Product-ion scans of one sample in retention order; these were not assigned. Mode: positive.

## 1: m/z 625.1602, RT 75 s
419.1172 28
475.9943 23
477.9891 42
540.0060 111
558.0172 36
622.0287 999
623.0320 211
625.1585 25

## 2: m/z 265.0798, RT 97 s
120.0444 999
121.0483 90
150.0757 91
154.9415 44
202.0428 40
234.9519 184
236.9504 63
244.9347 96
252.9639 132
262.9448 40

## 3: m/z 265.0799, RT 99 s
98.9768 52
120.0446 999
150.0774 63
172.9536 50
218.9604 47
234.9508 188
244.9353 115
245.9375 62
251.1409 51
262.9435 68

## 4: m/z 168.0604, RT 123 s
80.9445 58
84.9597 999
102.9705 184
120.9799 88
127.9997 107
133.9836 72
134.9431 109
146.0157 69
152.9567 100
156.0333 66

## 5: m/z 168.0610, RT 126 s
84.9597 999
95.0494 77
102.9708 223
120.9827 50
124.0778 42
133.9803 73
134.9405 60
142.9877 55
158.9899 44

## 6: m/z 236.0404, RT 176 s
116.0497 99
134.0596 150
144.0446 156
162.0554 999
163.0589 91
202.0187 77
210.0447 119
218.0120 58
220.0280 78
228.0549 98

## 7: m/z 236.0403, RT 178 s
116.0484 88
134.0610 111
144.0445 142
146.0622 56
160.0789 60
162.0558 999
179.1184 55
210.0449 120
220.0287 80
228.0536 69

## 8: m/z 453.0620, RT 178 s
86.0972 148
162.0562 167
238.0401 123
245.1856 128
246.0100 191
256.0497 169
264.0198 407
282.0297 999
283.0323 165
300.0414 148

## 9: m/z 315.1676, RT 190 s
84.0818 77
86.0958 87
102.0924 147
114.0667 999
120.0826 76
146.0622 81
156.0788 81
166.0616 145
236.0924 86
298.1743 85

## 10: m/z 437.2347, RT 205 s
70.0656 45
84.0804 105
86.0979 98
110.0717 49
129.1038 83
130.0870 44
136.0733 60
213.1261 56
434.1794 54
437.2365 999

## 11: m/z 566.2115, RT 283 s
409.2044 139
427.2196 285
428.2158 69
445.2281 999
446.2285 264
463.2387 178
525.1838 264
543.1973 581
544.1941 130
563.3408 79

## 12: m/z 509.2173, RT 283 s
184.0727 374
369.1401 58
411.2530 999
412.2549 364
429.2185 60
429.2632 58
465.2541 59
507.3028 87

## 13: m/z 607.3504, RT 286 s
180.1021 329
357.1832 715
358.1882 999
359.1931 365
445.2244 191
482.2649 240
483.2728 253
484.2852 206
543.1932 181
607.3452 516

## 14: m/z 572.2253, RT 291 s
355.2629 258
412.2271 400
430.2353 313
447.2397 277
448.2472 337
527.1975 248
528.2025 999
529.1980 422
546.2153 392
547.2047 262

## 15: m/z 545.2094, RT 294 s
355.2641 519
409.1816 202
411.2220 459
429.2323 506
447.2421 465
465.2500 168
509.1907 253
527.1990 999
528.2001 279
545.2103 449

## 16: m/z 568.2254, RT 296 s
411.2207 392
429.2319 397
447.2419 432
448.2448 115
465.2516 159
509.1887 204
527.2000 999
528.2025 263
545.2093 476
546.2139 142

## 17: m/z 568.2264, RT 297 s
411.2211 439
412.2250 124
429.2323 399
447.2425 443
465.2527 155
509.1893 186
527.1990 999
528.2015 271
545.2101 542
546.2144 122

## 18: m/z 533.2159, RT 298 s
142.9391 999
144.9368 60
355.2654 66
413.2692 100
415.2448 78
417.2386 191
418.2454 72
435.2501 162
483.2593 64
533.2169 252

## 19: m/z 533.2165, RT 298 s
142.9388 999
160.9500 54
355.2636 76
413.2677 133
415.2422 93
417.2384 193
435.2499 176
436.2525 51
483.2622 49
533.2173 180

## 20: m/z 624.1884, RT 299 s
411.2217 24
429.2329 27
447.2422 32
477.9887 34
527.1990 138
528.2020 33
540.0061 98
545.2104 79
558.0175 34
622.0298 999

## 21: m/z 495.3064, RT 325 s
149.1329 40
175.1458 47
189.1282 37
397.2759 187
398.2772 41
495.3085 999

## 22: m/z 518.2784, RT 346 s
395.2252 82
413.2361 395
431.2463 859
432.2501 217
449.2577 999
450.2661 293
465.2501 109
467.2679 745
468.2719 236
495.2661 196

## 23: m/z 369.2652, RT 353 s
107.0848 85
109.0991 77
133.1020 98
145.1000 78
147.1184 72
159.1184 117
161.1307 74
319.1443 73
353.2020 79
369.2611 999

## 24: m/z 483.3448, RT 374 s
149.0945 60
189.1615 33
429.2104 31
431.2334 33
437.2674 196
438.2633 44
445.2956 33
483.3448 999

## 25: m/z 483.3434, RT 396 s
359.8682 41
480.3181 35
481.2692 43
481.3314 300
483.3461 999

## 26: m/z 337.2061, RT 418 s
189.1654 42
319.1961 235
320.2007 36
335.1919 39
337.2062 999

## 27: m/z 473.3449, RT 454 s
150.9457 44
186.9658 58
204.9788 140
473.3451 999

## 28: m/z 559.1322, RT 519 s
225.0373 45
225.0672 60
227.0395 44
285.0213 67
287.0049 56
301.0659 58
357.0702 59
559.1306 999

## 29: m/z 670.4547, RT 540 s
669.4504 55
670.4558 999

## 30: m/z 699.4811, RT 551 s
184.0734 87
313.1951 45
505.3389 46
699.4807 999

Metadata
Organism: Mus musculus
Instrument: maXis
Study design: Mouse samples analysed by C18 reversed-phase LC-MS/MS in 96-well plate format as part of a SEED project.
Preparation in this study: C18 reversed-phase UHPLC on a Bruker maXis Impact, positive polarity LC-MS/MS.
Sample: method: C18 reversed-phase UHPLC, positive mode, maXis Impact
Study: SEED - select analysis files
MassIVE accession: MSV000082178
